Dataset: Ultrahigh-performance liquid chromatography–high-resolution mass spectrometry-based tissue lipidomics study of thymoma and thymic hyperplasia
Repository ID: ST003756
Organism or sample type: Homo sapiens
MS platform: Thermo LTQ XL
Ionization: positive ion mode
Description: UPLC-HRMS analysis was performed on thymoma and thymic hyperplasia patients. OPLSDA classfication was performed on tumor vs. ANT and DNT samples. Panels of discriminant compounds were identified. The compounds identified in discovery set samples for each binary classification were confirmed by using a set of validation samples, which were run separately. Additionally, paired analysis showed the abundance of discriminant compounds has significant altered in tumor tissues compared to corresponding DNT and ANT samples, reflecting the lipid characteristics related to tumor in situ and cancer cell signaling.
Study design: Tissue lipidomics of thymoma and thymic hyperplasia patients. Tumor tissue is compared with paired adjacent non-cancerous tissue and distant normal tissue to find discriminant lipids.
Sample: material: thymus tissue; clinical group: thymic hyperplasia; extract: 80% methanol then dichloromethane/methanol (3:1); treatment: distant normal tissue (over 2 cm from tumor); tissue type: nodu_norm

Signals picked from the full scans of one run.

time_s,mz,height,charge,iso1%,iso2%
947,819.684,4.7e3,-,-,-
948,866.720,1.5e4,1,59,-
948,750.658,1.4e4,-,-,-
948,196.811,6.8e3,-,-,-
948,752.556,6.0e3,1,47,-
949,103.130,3.0e4,-,-,-
950,102.421,4.9e3,-,-,-
950,830.720,4.2e3,-,-,-
950,652.658,3.9e3,-,-,-
951,948.339,2.9e4,1,92,71
951,102.309,1.3e4,-,-,-
951,102.258,1.2e4,-,-,-
951,102.369,8.3e3,-,-,-
951,464.371,5.1e3,1,36,-
952,827.688,8.8e3,-,-,-
952,828.690,7.5e3,1,46,-
952,970.840,5.2e3,1,69,-
952,531.349,5.1e3,-,-,-
952,240.180,5.1e3,-,-,-
952,897.690,4.6e3,1,67,-
952,757.631,4.6e3,-,-,-
952,882.735,3.9e3,-,-,-
953,728.556,1.8e4,1,39,-
953,1179.825,1.2e4,1,69,31
953,196.812,7.2e3,-,-,-
953,478.291,4.6e3,-,-,-
953,696.647,4.3e3,1,51,-
953,838.747,4.3e3,1,65,-
953,857.725,4.3e3,-,-,-
953,970.782,4.1e3,-,-,-
953,876.762,4.0e3,-,-,-
953,724.679,3.7e3,-,-,-
955,920.825,3.9e4,1,51,-
955,892.794,2.8e4,1,54,-
955,713.646,1.7e4,1,17,-
955,802.689,7.5e3,1,65,-
955,866.778,7.2e3,1,55,-
955,272.937,6.2e3,-,-,-
955,1054.292,4.5e3,1,87,104
956,946.840,3.9e4,1,58,18
957,738.659,5.0e4,1,38,-
957,864.763,1.1e4,1,49,-
958,630.616,1.2e4,1,41,-
958,833.698,7.6e3,-,-,-
958,870.738,5.4e3,1,79,-
958,972.855,4.1e3,1,53,-
958,908.769,3.8e3,-,-,-
958,868.718,3.8e3,1,70,-
958,722.663,3.8e3,-,-,-
961,918.751,1.4e4,1,72,-
962,946.782,1.9e4,1,51,31
962,726.658,1.1e4,-,-,-
962,1009.826,5.9e3,-,-,-
962,821.659,4.9e3,1,56,-
962,678.673,4.5e3,1,59,-
964,1061.821,6.2e3,1,75,-
964,125.070,4.4e3,-,-,-
965,1010.832,4.1e3,-,-,-
966,727.661,5.0e3,-,-,-
967,894.725,1.4e4,1,63,-
967,938.778,4.1e3,-,-,-
968,102.645,7.1e4,-,-,-
968,102.756,2.0e4,-,-,-
968,915.680,1.8e4,1,57,-
968,1037.821,1.2e4,1,63,22
968,880.715,1.0e4,1,59,-
968,908.746,7.9e3,1,55,-
969,899.706,3.5e4,1,65,18
969,944.767,1.9e4,1,82,-
969,972.797,1.5e4,1,66,-
969,950.814,1.5e4,1,66,-
969,794.793,4.3e3,-,-,-
969,110.482,4.3e3,-,-,-
970,752.674,3.8e4,1,53,-
970,1022.358,3.5e4,1,75,61
970,878.778,5.0e3,1,57,-
970,782.709,4.0e3,-,-,-
970,338.341,3.8e3,-,-,-
971,847.715,5.0e4,1,64,23
971,251.143,1.3e4,-,-,-
971,196.814,1.1e4,-,-,-
971,920.800,5.6e3,-,-,-
971,1128.313,5.4e3,1,98,87
971,158.964,4.9e3,-,-,-
971,113.070,4.4e3,-,-,-
972,846.730,1.8e4,-,-,-
972,869.697,8.6e3,1,59,-
972,802.761,7.5e3,1,65,-
972,680.689,4.6e3,-,-,-
973,778.690,6.7e4,1,41,-
973,847.819,9.1e3,1,46,-
973,884.751,6.4e3,1,72,-
973,103.122,6.3e3,-,-,-
973,856.720,5.9e3,-,-,-
973,923.836,5.8e3,-,-,-
974,130.158,1.9e4,-,-,-
974,922.843,6.7e3,1,55,-
974,895.810,6.3e3,-,-,-
974,724.716,5.6e3,1,43,-
974,218.138,5.3e3,-,-,-
974,352.247,3.8e3,-,-,-
975,804.705,3.5e4,1,43,-
975,910.783,1.8e4,1,51,28
975,948.855,9.5e3,1,81,-
975,173.201,4.2e3,-,-,-
976,832.736,4.1e4,1,52,12
976,974.813,1.5e4,1,65,31
976,882.753,1.5e4,1,54,-
976,856.736,8.7e3,1,59,-
976,858.752,8.6e3,1,57,-
976,884.769,8.4e3,1,66,-
977,768.706,5.8e4,1,46,-
977,740.674,4.8e4,1,37,8
977,724.679,4.8e3,1,62,-
978,325.219,9.9e3,-,-,-
978,143.154,9.8e3,-,-,-
980,823.676,8.5e3,-,-,-
981,849.692,1.1e4,1,59,-
981,865.667,4.8e3,-,-,-
981,797.659,4.7e3,-,-,-
982,198.702,6.1e3,-,-,-
982,873.745,4.5e3,-,-,-
983,893.799,4.7e3,-,-,-
984,241.413,4.0e3,-,-,-
985,1068.345,5.6e4,1,97,105
985,897.743,4.2e4,1,52,14
985,925.848,1.9e4,-,-,-
985,980.860,8.5e3,1,61,-
985,938.810,8.4e3,1,61,-
985,897.631,6.7e3,3,81,-
985,926.775,6.5e3,-,-,-
985,897.023,5.6e3,-,-,-
985,939.794,4.7e3,-,-,-
986,901.722,6.7e4,1,56,19
986,102.980,4.7e4,-,-,-
986,952.828,4.1e4,1,64,17
986,1096.375,1.6e4,1,108,-
986,224.195,1.4e4,2,30,-
986,794.705,1.2e4,-,-,-
986,897.873,1.1e4,-,-,-
986,198.697,1.1e4,-,-,-
986,224.446,7.8e3,-,-,-
986,794.780,7.5e3,-,-,-
986,429.176,6.9e3,-,-,-
986,830.723,6.7e3,1,54,-
986,897.072,6.1e3,-,-,-
986,880.748,5.9e3,-,-,-
986,897.083,5.8e3,-,-,-
986,217.691,4.6e3,-,-,-
986,897.039,4.5e3,-,-,-
986,228.149,4.5e3,-,-,-
986,231.454,4.1e3,-,-,-
986,917.696,3.3e4,1,59,17
986,946.782,3.2e4,1,70,18
986,196.811,1.7e4,-,-,-
986,755.693,1.5e4,1,34,-
986,871.788,1.1e4,-,-,-
986,891.682,9.4e3,1,52,-
986,231.203,6.7e3,-,-,-
986,892.794,6.5e3,-,-,-
986,937.792,6.4e3,-,-,-
986,618.011,5.5e3,-,-,-
986,897.160,5.4e3,2,148,-
986,897.061,4.8e3,-,-,-
986,897.613,4.6e3,-,-,-
987,897.808,3.5e4,-,-,-
987,924.755,2.4e4,1,69,23
987,875.708,2.2e4,1,63,19
987,870.714,1.8e4,1,65,-
987,974.813,1.4e4,1,57,-
987,897.832,1.3e4,-,-,-
987,896.645,6.6e3,-,-,-
987,820.718,6.3e3,-,-,-
987,870.813,5.3e3,-,-,-
987,879.747,4.0e3,-,-,-
987,1099.393,3.7e3,-,-,-
988,168.123,6.8e3,-,-,-
988,198.704,6.6e3,-,-,-
988,954.847,5.6e3,-,-,-
988,318.299,5.2e3,-,-,-
988,940.793,5.1e3,-,-,-
988,307.054,4.6e3,-,-,-
988,870.834,3.8e3,-,-,-
989,754.690,4.0e4,-,-,-
990,804.778,6.1e3,1,52,-
990,849.835,4.9e3,-,-,-
990,738.694,4.4e3,-,-,-
991,642.601,4.8e3,-,-,-
991,136.061,4.4e3,-,-,-
991,122.096,3.8e3,-,-,-
991,100.075,3.8e3,-,-,-
992,858.753,6.2e4,1,55,-
993,912.799,5.5e4,1,60,23
993,886.784,5.0e4,1,48,15
993,948.799,4.2e4,1,67,-
994,976.829,2.9e4,1,64,29
994,910.782,7.2e3,1,41,-
994,143.154,7.1e3,-,-,-
994,953.818,6.9e3,-,-,-
994,938.814,6.3e3,-,-,-
